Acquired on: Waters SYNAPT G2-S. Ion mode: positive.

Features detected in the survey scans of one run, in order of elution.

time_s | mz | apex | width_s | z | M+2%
18 | 173.984 | 3.1e2 | 21 | - | -
44 | 218.988 | 2.6e3 | 20 | - | -
44 | 164.921 | 2.5e3 | 25 | - | -
44 | 244.080 | 2.3e3 | 16 | - | -
44 | 243.098 | 1.7e3 | 16 | - | -
44 | 219.048 | 1.5e3 | 20 | - | -
44 | 215.053 | 9.1e2 | 35 | - | -
44 | 176.068 | 8.6e2 | 20 | - | -
48 | 169.061 | 3.1e3 | 20 | - | -
48 | 114.092 | 3.0e3 | 12 | - | -
48 | 123.056 | 2.9e3 | 16 | - | -
48 | 168.114 | 2.5e3 | 20 | - | -
48 | 228.099 | 2.4e3 | 12 | - | -
48 | 255.096 | 2.1e3 | 25 | - | -
48 | 124.040 | 2.1e3 | 12 | - | -
48 | 159.076 | 1.9e3 | 20 | - | -
48 | 332.096 | 1.9e3 | 16 | - | -
48 | 130.066 | 1.8e3 | 16 | - | -
48 | 200.092 | 1.7e3 | 17 | - | -
48 | 186.076 | 1.7e3 | 17 | - | -
48 | 160.076 | 1.3e3 | 16 | - | -
48 | 203.035 | 1.3e3 | 17 | - | -
48 | 453.124 | 1.2e3 | 20 | - | -
52 | 165.066 | 2.3e3 | 13 | - | -
52 | 154.061 | 2.3e3 | 20 | - | -
52 | 142.939 | 2.3e3 | 17 | - | -
52 | 241.032 | 6.5e2 | 29 | - | -
56 | 354.129 | 1.4e3 | 16 | - | -
56 | 235.081 | 9.9e2 | 16 | - | -
56 | 224.053 | 8.9e2 | 20 | - | -
56 | 202.087 | 7.1e2 | 16 | - | -
61 | 185.103 | 2.1e3 | 23 | - | -
61 | 180.052 | 2.1e3 | 21 | - | -
61 | 349.139 | 2.0e3 | 16 | - | -
61 | 157.014 | 2.0e3 | 16 | - | -
61 | 230.081 | 1.8e3 | 16 | - | -
61 | 353.084 | 1.7e3 | 23 | - | -
61 | 350.123 | 1.6e3 | 16 | - | -
61 | 168.029 | 1.4e3 | 20 | - | -
61 | 311.073 | 1.3e3 | 16 | - | -
61 | 332.112 | 1.2e3 | 16 | - | -
61 | 342.148 | 8.6e2 | 16 | - | -
61 | 254.081 | 7.4e2 | 16 | - | -
61 | 170.060 | 5.3e2 | 16 | - | -
64 | 407.116 | 3.1e3 | 16 | - | -
64 | 383.095 | 1.8e3 | 28 | - | -
64 | 245.098 | 1.6e3 | 28 | - | -
64 | 163.087 | 1.2e3 | 16 | - | -
64 | 347.033 | 4.2e2 | 25 | - | -
69 | 303.070 | 3.0e3 | 15 | - | -
69 | 269.111 | 2.7e3 | 28 | - | -
69 | 184.097 | 2.1e3 | 20 | - | -
69 | 211.108 | 1.8e3 | 33 | - | -
69 | 227.139 | 1.5e3 | 16 | - | -
69 | 313.082 | 1.2e3 | 28 | - | -
72 | 367.063 | 3.1e3 | 25 | - | -
72 | 191.037 | 2.7e3 | 16 | - | -
72 | 198.074 | 2.1e3 | 20 | - | -
72 | 167.082 | 1.4e3 | 20 | - | -
72 | 267.077 | 1.3e3 | 16 | - | -
72 | 281.075 | 1.1e3 | 16 | - | -
72 | 385.116 | 1.1e3 | 28 | - | -
72 | 222.039 | 1.0e3 | 20 | - | -
72 | 113.964 | 8.7e2 | 40 | - | -
72 | 151.050 | 7.0e2 | 25 | - | -
72 | 406.098 | 6.5e2 | 36 | - | -
72 | 214.126 | 5.3e2 | 16 | - | -
72 | 121.077 | 5.0e2 | 15 | - | -
76 | 245.161 | 2.3e3 | 15 | - | -
76 | 365.173 | 2.0e3 | 12 | - | -
76 | 136.932 | 2.0e3 | 52 | - | -
76 | 244.156 | 1.1e3 | 12 | - | -
76 | 182.046 | 1.0e3 | 23 | - | -
76 | 149.071 | 9.7e2 | 20 | - | -
76 | 303.986 | 5.6e2 | 20 | - | -
76 | 291.093 | 5.3e2 | 23 | - | -
76 | 217.016 | 4.1e2 | 15 | - | -
81 | 156.139 | 3.1e3 | 16 | - | -
81 | 151.062 | 2.4e3 | 16 | - | -
81 | 253.116 | 2.4e3 | 23 | - | -
81 | 185.093 | 2.3e3 | 20 | - | -
81 | 185.043 | 1.7e3 | 28 | - | -
81 | 311.124 | 8.1e2 | 20 | - | -
81 | 436.185 | 5.5e2 | 20 | - | -
81 | 231.133 | 5.1e2 | 23 | - | -
84 | 108.045 | 2.9e3 | 20 | - | -
84 | 187.058 | 2.7e3 | 21 | - | -
84 | 104.071 | 2.7e3 | 16 | - | -
84 | 218.082 | 2.6e3 | 12 | - | -
84 | 149.022 | 1.7e3 | 40 | - | -
84 | 243.055 | 5.1e2 | 16 | - | -
89 | 140.083 | 3.1e3 | 16 | - | -
89 | 148.040 | 2.7e3 | 16 | - | -
89 | 112.076 | 2.3e3 | 20 | - | -
89 | 359.036 | 2.1e3 | 21 | - | -
89 | 250.960 | 7.4e2 | 16 | - | -
89 | 242.012 | 5.7e2 | 16 | - | -
92 | 365.045 | 2.0e3 | 25 | - | -
92 | 155.082 | 1.7e3 | 25 | - | -
92 | 321.082 | 7.7e2 | 16 | - | -
97 | 125.024 | 2.7e3 | 24 | - | -
97 | 203.049 | 1.8e3 | 20 | - | -
100 | 195.077 | 2.9e3 | 15 | - | -
104 | 310.177 | 2.8e3 | 12 | - | -
104 | 224.092 | 2.8e3 | 36 | - | -
109 | 226.119 | 2.8e3 | 12 | - | -
109 | 204.066 | 2.6e3 | 58 | - | -
109 | 140.071 | 2.6e3 | 29 | - | -
109 | 191.082 | 2.6e3 | 25 | - | -
109 | 214.107 | 2.0e3 | 20 | - | -
109 | 113.060 | 1.8e3 | 24 | - | -
109 | 230.080 | 1.7e3 | 15 | - | -
112 | 241.119 | 2.7e3 | 25 | - | -
112 | 222.113 | 2.6e3 | 29 | - | -
112 | 159.080 | 2.2e3 | 33 | - | -
112 | 252.123 | 2.1e3 | 34 | - | -
112 | 400.161 | 2.1e3 | 36 | - | -
112 | 293.112 | 1.9e3 | 17 | - | -
112 | 193.098 | 1.7e3 | 29 | - | -
112 | 163.087 | 1.1e3 | 37 | - | -
117 | 196.134 | 2.9e3 | 33 | - | -
117 | 234.077 | 2.8e3 | 34 | - | -
117 | 250.108 | 2.7e3 | 33 | - | -
117 | 156.078 | 2.6e3 | 37 | - | -
117 | 111.045 | 2.5e3 | 33 | - | -
117 | 243.048 | 2.5e3 | 24 | - | -
117 | 133.066 | 2.5e3 | 71 | - | -
117 | 259.079 | 2.5e3 | 21 | - | -
117 | 162.022 | 2.3e3 | 44 | - | -
117 | 145.065 | 2.2e3 | 38 | - | -
117 | 289.125 | 2.0e3 | 33 | - | -
117 | 264.124 | 2.0e3 | 26 | - | -
117 | 413.107 | 1.4e3 | 21 | - | -
117 | 244.062 | 1.2e3 | 41 | - | -
121 | 262.109 | 3.1e3 | 38 | - | -
121 | 245.081 | 3.0e3 | 29 | - | -
121 | 236.092 | 2.8e3 | 37 | - | -
121 | 292.121 | 2.3e3 | 33 | - | -
121 | 383.095 | 1.9e3 | 34 | - | -
121 | 164.038 | 1.3e3 | 33 | - | -
126 | 306.136 | 2.9e3 | 26 | - | -
126 | 260.091 | 2.6e3 | 66 | - | -
126 | 119.050 | 2.5e3 | 29 | - | -
126 | 246.112 | 2.2e3 | 21 | - | -
126 | 266.102 | 1.9e3 | 38 | - | -
126 | 274.108 | 1.7e3 | 86 | - | -
126 | 280.119 | 1.6e3 | 21 | - | -
126 | 290.104 | 1.5e3 | 38 | - | -
126 | 437.105 | 1.2e3 | 41 | - | -
129 | 181.086 | 2.9e3 | 46 | - | -
129 | 311.147 | 2.8e3 | 33 | - | -
129 | 135.081 | 2.7e3 | 78 | - | -
129 | 276.086 | 2.7e3 | 21 | - | -
129 | 174.056 | 2.5e3 | 58 | - | -
129 | 161.096 | 2.4e3 | 21 | - | -
129 | 189.091 | 2.3e3 | 74 | - | -
129 | 369.114 | 2.3e3 | 37 | - | -
129 | 139.075 | 2.2e3 | 21 | - | -
129 | 451.120 | 2.1e3 | 33 | - | -
129 | 235.096 | 2.1e3 | 73 | - | -
129 | 183.065 | 2.0e3 | 33 | - | -
129 | 443.152 | 1.7e3 | 24 | - | -
129 | 199.096 | 1.7e3 | 53 | - | -
129 | 211.096 | 1.6e3 | 54 | - | -
129 | 273.076 | 1.4e3 | 62 | - | -
133 | 359.132 | 2.9e3 | 46 | - | -
133 | 313.125 | 2.7e3 | 21 | - | -
133 | 151.112 | 2.7e3 | 51 | - | -
133 | 220.062 | 2.5e3 | 25 | - | -
133 | 175.112 | 2.0e3 | 49 | - | -
133 | 276.124 | 1.6e3 | 63 | - | -
133 | 415.156 | 1.4e3 | 29 | - | -
142 | 309.132 | 2.8e3 | 33 | - | -
142 | 332.076 | 2.8e3 | 25 | - | -
142 | 301.118 | 2.7e3 | 53 | - | -
142 | 209.154 | 2.1e3 | 25 | - | -
146 | 235.059 | 3.0e3 | 49 | - | -
146 | 137.097 | 2.8e3 | 70 | - | -
146 | 191.144 | 1.8e3 | 13 | - | -
146 | 331.134 | 1.8e3 | 33 | - | -
146 | 244.098 | 1.6e3 | 37 | - | -
150 | 236.129 | 2.5e3 | 17 | - | -
150 | 251.090 | 2.2e3 | 37 | - | -
150 | 203.070 | 2.1e3 | 46 | - | -
150 | 453.138 | 1.3e3 | 32 | - | -
150 | 424.164 | 1.3e3 | 91 | - | -
150 | 453.173 | 1.3e3 | 49 | - | -
155 | 193.122 | 2.6e3 | 24 | - | -
155 | 317.155 | 2.1e3 | 29 | - | -
155 | 235.132 | 2.0e3 | 42 | - | -
155 | 277.105 | 1.8e3 | 82 | - | -
155 | 177.092 | 1.6e3 | 49 | - | -
155 | 187.076 | 1.0e3 | 54 | - | -
158 | 316.152 | 3.0e3 | 45 | - | -
158 | 373.146 | 2.0e3 | 61 | - | -
158 | 187.112 | 1.6e3 | 41 | - | -
162 | 479.118 | 2.9e3 | 29 | - | -
162 | 365.121 | 2.9e3 | 24 | - | -
162 | 207.138 | 2.3e3 | 46 | - | -
162 | 189.127 | 2.1e3 | 42 | - | -
162 | 161.133 | 1.7e3 | 57 | - | -
162 | 201.164 | 1.6e3 | 36 | - | -
162 | 455.189 | 1.3e3 | 41 | - | -
167 | 441.139 | 2.2e3 | 57 | - | -
167 | 159.117 | 2.2e3 | 46 | - | -
167 | 217.123 | 1.9e3 | 62 | - | -
167 | 171.117 | 1.5e3 | 45 | - | -
167 | 447.127 | 9.7e2 | 77 | - | -
167 | 215.142 | 6.2e2 | 45 | - | -
170 | 148.076 | 3.1e3 | 17 | - | -
170 | 163.112 | 2.4e3 | 32 | - | -
170 | 297.131 | 2.4e3 | 58 | - | -
170 | 277.068 | 1.9e3 | 37 | - | -
170 | 143.086 | 1.7e3 | 29 | - | -
170 | 128.063 | 1.7e3 | 69 | - | -
170 | 157.102 | 1.6e3 | 65 | - | -
170 | 237.110 | 1.5e3 | 44 | - | -
170 | 185.132 | 1.1e3 | 25 | - | -
175 | 111.081 | 2.1e3 | 25 | - | -
175 | 219.102 | 1.9e3 | 22 | - | -
175 | 175.149 | 1.4e3 | 36 | - | -
175 | 431.188 | 8.3e2 | 37 | - | -
179 | 323.146 | 1.2e3 | 49 | - | -
179 | 297.168 | 1.2e3 | 42 | - | -
179 | 147.045 | 1.0e3 | 24 | - | -
179 | 451.161 | 9.6e2 | 29 | - | -
179 | 251.165 | 8.2e2 | 52 | - | -
183 | 311.182 | 2.4e3 | 12 | - | -
183 | 325.163 | 2.0e3 | 32 | - | -
183 | 307.152 | 1.7e3 | 29 | - | -
183 | 492.184 | 1.4e3 | 32 | - | -
183 | 271.096 | 1.2e3 | 20 | - | -
183 | 219.175 | 1.1e3 | 54 | - | -
183 | 339.177 | 9.7e2 | 42 | - | -
183 | 349.127 | 8.5e2 | 42 | - | -
183 | 189.054 | 8.0e2 | 40 | - | -
183 | 443.191 | 6.5e2 | 29 | - | -
187 | 341.176 | 2.9e3 | 25 | - | -
187 | 469.168 | 2.6e3 | 25 | - | -
187 | 122.028 | 2.3e3 | 25 | - | -
187 | 411.164 | 1.7e3 | 20 | - | -
187 | 348.146 | 1.3e3 | 20 | - | -
187 | 252.125 | 1.2e3 | 20 | - | -
187 | 265.143 | 1.2e3 | 20 | - | -
187 | 297.111 | 1.1e3 | 24 | - | -
187 | 471.187 | 6.1e2 | 49 | - | -
191 | 289.106 | 1.7e3 | 20 | - | -
191 | 465.172 | 1.2e3 | 54 | - | -
195 | 253.105 | 2.3e3 | 62 | - | -
195 | 279.090 | 1.5e3 | 32 | - | -
195 | 173.132 | 1.4e3 | 70 | - | -
195 | 371.131 | 1.4e3 | 74 | - | -
199 | 273.168 | 2.7e3 | 17 | - | -
199 | 361.127 | 2.6e3 | 28 | - | -
199 | 301.079 | 1.6e3 | 37 | - | -
199 | 327.105 | 1.4e3 | 37 | - | -
199 | 221.153 | 1.0e3 | 25 | - | -
199 | 293.172 | 1.0e3 | 20 | - | -
199 | 194.118 | 7.7e2 | 150 | - | -
204 | 501.173 | 3.0e3 | 24 | - | -
204 | 429.118 | 2.8e3 | 32 | - | -
204 | 135.045 | 2.1e3 | 24 | - | -
204 | 253.142 | 2.0e3 | 37 | - | -
204 | 454.210 | 1.9e3 | 45 | - | -
204 | 229.142 | 1.5e3 | 28 | - | -
204 | 337.163 | 1.4e3 | 49 | - | -
204 | 267.157 | 7.1e2 | 37 | - | -
207 | 455.225 | 2.6e3 | 20 | - | -
207 | 288.126 | 2.1e3 | 17 | - | -
207 | 125.097 | 1.9e3 | 17 | - | -
207 | 330.136 | 1.7e3 | 52 | - | -
207 | 469.176 | 1.6e3 | 20 | - | -
207 | 297.074 | 1.2e3 | 40 | - | -
207 | 207.111 | 6.5e2 | 24 | - | -
212 | 698.506 | 1.6e3 | 12 | - | -
212 | 309.169 | 1.6e3 | 15 | - | -
212 | 447.197 | 1.3e3 | 28 | - | -
212 | 225.123 | 1.0e3 | 48 | - | -
215 | 354.191 | 1.4e3 | 24 | - | -
215 | 394.196 | 1.1e3 | 20 | - | -
215 | 255.159 | 4.1e2 | 24 | - | -
219 | 423.133 | 3.1e3 | 12 | - | -
219 | 304.158 | 2.2e3 | 20 | - | -
219 | 305.137 | 2.1e3 | 20 | - | -
219 | 341.158 | 1.8e3 | 32 | - | -
219 | 279.094 | 9.0e2 | 37 | - | -
219 | 465.139 | 7.6e2 | 82 | - | -
224 | 249.112 | 2.9e3 | 37 | - | -
224 | 307.116 | 2.6e3 | 20 | - | -
224 | 401.142 | 1.7e3 | 28 | - | -
224 | 173.079 | 1.6e3 | 32 | - | -
224 | 477.136 | 1.4e3 | 24 | - | -
224 | 408.129 | 1.1e3 | 24 | - | -
224 | 499.120 | 1.0e3 | 17 | - | -
224 | 209.939 | 4.0e2 | 20 | - | -
227 | 165.055 | 3.1e3 | 17 | - | -
227 | 223.096 | 3.0e3 | 17 | - | -
227 | 271.152 | 2.8e3 | 28 | - | -
227 | 121.102 | 2.8e3 | 20 | - | -
227 | 263.090 | 2.7e3 | 17 | - | -
227 | 305.101 | 2.7e3 | 13 | - | -
227 | 507.242 | 2.1e3 | 28 | 1 | -
227 | 355.173 | 2.0e3 | 28 | - | -
227 | 211.131 | 1.9e3 | 25 | - | -
227 | 317.135 | 1.5e3 | 24 | - | -
227 | 321.167 | 9.6e2 | 45 | - | -
227 | 147.044 | 8.9e2 | 25 | - | -
227 | 335.147 | 7.0e2 | 60 | - | -
227 | 491.163 | 6.0e2 | 37 | - | -
232 | 405.114 | 2.3e3 | 25 | - | -
232 | 421.111 | 2.0e3 | 17 | - | -
232 | 423.126 | 2.0e3 | 28 | 1 | -
232 | 354.134 | 5.9e2 | 25 | - | -
232 | 261.075 | 4.8e2 | 32 | - | -
235 | 132.081 | 2.5e3 | 15 | - | -
235 | 425.177 | 2.3e3 | 28 | - | -
235 | 217.104 | 8.2e2 | 94 | - | -
235 | 389.121 | 6.4e2 | 32 | - | -
235 | 109.065 | 6.0e2 | 28 | - | -
240 | 353.155 | 3.1e3 | 15 | - | -
240 | 277.142 | 1.4e3 | 97 | - | -
240 | 287.097 | 1.2e3 | 28 | - | -
240 | 303.170 | 1.2e3 | 28 | - | -
240 | 411.126 | 1.0e3 | 28 | - | -
240 | 136.932 | 9.2e2 | 57 | - | -
240 | 141.984 | 5.0e2 | 77 | - | -
240 | 201.956 | 4.8e2 | 40 | - | -
240 | 318.135 | 3.6e2 | 40 | - | -
244 | 471.182 | 2.8e3 | 24 | - | -
244 | 180.102 | 2.7e3 | 33 | - | -
244 | 413.266 | 2.4e3 | 45 | - | -
244 | 189.092 | 2.2e3 | 33 | - | -
244 | 413.141 | 1.4e3 | 45 | - | -
244 | 125.987 | 1.2e3 | 24 | - | -
244 | 523.252 | 1.1e3 | 32 | - | -
244 | 141.959 | 7.8e2 | 170 | - | -
244 | 245.079 | 5.8e2 | 25 | - | -
244 | 142.967 | 5.6e2 | 40 | - | -
244 | 268.911 | 5.0e2 | 37 | - | -
247 | 548.271 | 3.1e3 | 15 | - | -
247 | 135.081 | 2.8e3 | 15 | - | -
247 | 140.069 | 2.0e3 | 44 | - | -
247 | 365.120 | 1.8e3 | 45 | - | -
247 | 351.141 | 1.8e3 | 20 | - | -
247 | 182.058 | 1.3e3 | 44 | - | -
247 | 377.083 | 1.3e3 | 20 | - | -
247 | 205.087 | 1.3e3 | 33 | - | -
247 | 349.093 | 1.1e3 | 28 | - | -
247 | 153.055 | 1.1e3 | 37 | - | -
247 | 301.075 | 8.3e2 | 50 | - | -
247 | 471.222 | 6.4e2 | 28 | - | -
252 | 294.169 | 2.8e3 | 25 | - | -
252 | 409.147 | 2.7e3 | 24 | - | -
252 | 473.239 | 2.0e3 | 32 | - | -
252 | 221.116 | 1.7e3 | 45 | - | -
252 | 473.199 | 1.5e3 | 28 | - | -
252 | 455.188 | 1.1e3 | 60 | - | -
252 | 236.939 | 6.6e2 | 133 | - | -
252 | 219.064 | 6.5e2 | 37 | - | -
252 | 195.088 | 5.4e2 | 97 | - | -
256 | 315.130 | 1.6e3 | 28 | - | -
256 | 215.127 | 1.5e3 | 33 | - | -
256 | 408.171 | 7.1e2 | 28 | - | -
260 | 211.112 | 2.9e3 | 13 | - | -
260 | 157.102 | 2.7e3 | 17 | - | -
260 | 131.086 | 2.7e3 | 20 | - | -
260 | 235.096 | 2.6e3 | 17 | - | -
260 | 189.128 | 2.5e3 | 28 | - | -
260 | 183.117 | 2.3e3 | 33 | - | -
260 | 128.063 | 2.3e3 | 24 | - | -
260 | 121.102 | 2.2e3 | 20 | - | -
260 | 330.163 | 2.2e3 | 28 | - | -
260 | 148.078 | 2.2e3 | 21 | - | -
260 | 209.116 | 2.1e3 | 17 | - | -
260 | 173.097 | 2.1e3 | 17 | - | -
260 | 159.081 | 2.0e3 | 37 | - | -
260 | 109.101 | 1.9e3 | 13 | - | -
260 | 161.096 | 1.9e3 | 17 | - | -
260 | 217.086 | 1.8e3 | 25 | - | -
260 | 207.138 | 1.7e3 | 28 | - | -
260 | 407.107 | 1.7e3 | 48 | - | -
260 | 169.102 | 1.7e3 | 25 | - | -
260 | 155.086 | 1.6e3 | 32 | - | -
260 | 203.143 | 1.6e3 | 17 | - | -
260 | 117.070 | 1.6e3 | 17 | - | -
260 | 179.107 | 1.5e3 | 21 | - | -
260 | 281.137 | 1.5e3 | 33 | - | -
260 | 171.117 | 1.5e3 | 25 | - | -
260 | 141.070 | 1.5e3 | 41 | - | -
260 | 145.064 | 1.4e3 | 28 | - | -
260 | 173.133 | 1.4e3 | 60 | - | -
260 | 253.106 | 1.4e3 | 32 | - | -
260 | 201.091 | 1.4e3 | 25 | - | -
260 | 263.128 | 1.4e3 | 57 | - | -
260 | 237.148 | 1.4e3 | 17 | - | -
260 | 297.167 | 1.3e3 | 17 | - | -
260 | 187.076 | 1.1e3 | 28 | - | -
260 | 185.133 | 1.1e3 | 28 | - | -
260 | 229.155 | 1.0e3 | 32 | - | -
260 | 123.045 | 9.0e2 | 44 | - | -
